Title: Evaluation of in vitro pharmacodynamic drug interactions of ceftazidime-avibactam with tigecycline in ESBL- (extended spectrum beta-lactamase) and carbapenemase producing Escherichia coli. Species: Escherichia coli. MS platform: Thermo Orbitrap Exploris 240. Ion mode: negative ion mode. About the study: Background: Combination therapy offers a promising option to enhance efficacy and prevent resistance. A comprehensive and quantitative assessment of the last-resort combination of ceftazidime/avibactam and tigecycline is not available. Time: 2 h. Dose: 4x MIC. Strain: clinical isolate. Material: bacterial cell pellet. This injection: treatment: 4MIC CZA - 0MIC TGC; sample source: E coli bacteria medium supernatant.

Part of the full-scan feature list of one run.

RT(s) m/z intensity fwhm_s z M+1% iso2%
351 146.966 2.0e6 5 - - -
351 182.922 7.3e4 7 - - -
352 141.017 1.8e6 13 - - -
352 156.991 5.1e5 10 - - -
352 225.088 8.1e4 6 - - -
352 179.038 1.0e5 7 - - -
353 201.026 1.6e6 56 - - -
353 73.030 5.4e5 9 - - -
353 136.863 1.5e5 7 - - -
353 203.083 1.1e5 8 1 16 -
354 197.852 2.3e6 6 - - -
354 61.018 2.1e6 17 - - -
354 106.041 4.4e5 3 - - -
354 83.025 3.9e5 80 - - -
354 176.826 2.3e5 11 - - -
355 224.871 1.1e5 29 1 15 33
355 146.966 2.1e6 5 - - -
355 234.976 2.2e5 109 1 7 -
356 156.991 5.2e5 9 - - -
356 242.967 2.0e5 80 - - -
357 296.074 2.1e5 7 1 11 -
357 171.834 2.0e5 11 - - -
357 222.874 1.1e5 26 - - -
357 182.922 7.8e4 17 - - -
359 146.966 2.4e6 7 - - -
359 132.868 5.9e5 6 - - -
359 73.030 5.2e5 6 - - -
359 134.865 3.1e5 44 - - -
359 136.863 1.6e5 7 - - -
359 176.093 6.2e4 7 - - -
360 179.038 9.3e4 4 - - -
361 236.971 9.2e4 81 - - -
362 132.868 5.8e5 5 - - -
362 240.970 3.5e5 83 - - -
362 179.038 8.2e4 3 - - -
362 227.104 7.9e4 5 - - -
363 61.021 5.9e4 7 - - -
364 136.863 1.5e5 7 - - -
365 155.874 6.1e4 34 - - -
365 201.848 5.3e5 26 - - -
365 199.851 4.6e5 25 - - -
365 89.024 3.6e5 14 - - -
365 171.834 3.3e5 4 - - -
365 179.038 9.1e4 3 - - -
365 244.897 7.4e4 22 - - -
366 173.831 3.2e5 14 - - -
366 243.899 9.9e4 14 - - -
367 203.845 8.2e4 25 - - -
367 190.859 7.9e4 12 - - -
367 61.018 2.1e6 7 - - -
367 73.030 5.3e5 14 - - -
367 170.829 5.6e4 9 - - -
368 199.849 7.3e5 27 1 17 -
368 132.868 6.2e5 14 - - -
368 198.853 2.1e5 26 1 9 59
368 137.025 1.1e5 5 1 11 -
368 217.878 7.5e4 21 - - -
369 75.009 7.8e4 67 - - -
369 176.826 5.2e5 15 - - -
370 339.327 5.8e4 119 - - -
370 61.021 5.9e4 6 - - -
372 137.105 5.9e5 16 - - -
374 282.085 1.2e5 5 - - -
375 241.802 3.1e5 7 1 8 78
375 179.038 1.1e5 10 - - -
375 245.798 8.5e4 7 - - -
375 264.726 7.4e4 5 - - -
375 212.786 1.1e6 6 - - -
375 176.817 4.5e5 6 - - -
375 258.733 3.1e5 4 - - -
375 260.731 3.0e5 4 1 9 61
375 239.805 2.2e5 7 - - -
375 180.813 2.0e5 4 - - -
375 222.765 1.5e5 4 - - -
376 146.966 2.1e6 14 - - -
376 214.783 2.0e6 6 1 4 86
376 178.816 6.2e5 6 - - -
376 218.778 5.6e5 6 1 12 38
376 333.872 2.5e5 4 1 7 65
376 78.919 1.8e5 5 - - -
376 80.917 1.8e5 5 - - -
376 331.874 1.3e5 4 - - -
376 224.763 1.3e5 4 - - -
376 256.735 1.2e5 4 - - -
376 312.047 9.4e4 9 - - -
376 220.767 6.8e4 4 - - -
376 355.188 6.7e4 9 - - -
376 169.850 6.1e4 6 - - -
377 239.035 2.9e5 11 - - -
377 153.054 2.8e5 8 - - -
377 172.832 2.8e5 4 - - -
377 337.867 8.3e4 4 - - -
377 156.054 2.6e5 9 - - -
377 356.172 2.0e5 10 - - -
377 296.069 1.3e5 9 1 12 16
377 153.061 1.1e5 8 - - -
377 255.009 7.1e4 9 - - -
377 105.051 5.8e4 9 - - -
378 289.922 7.8e5 9 1 7 47
378 287.925 6.6e5 8 - - -
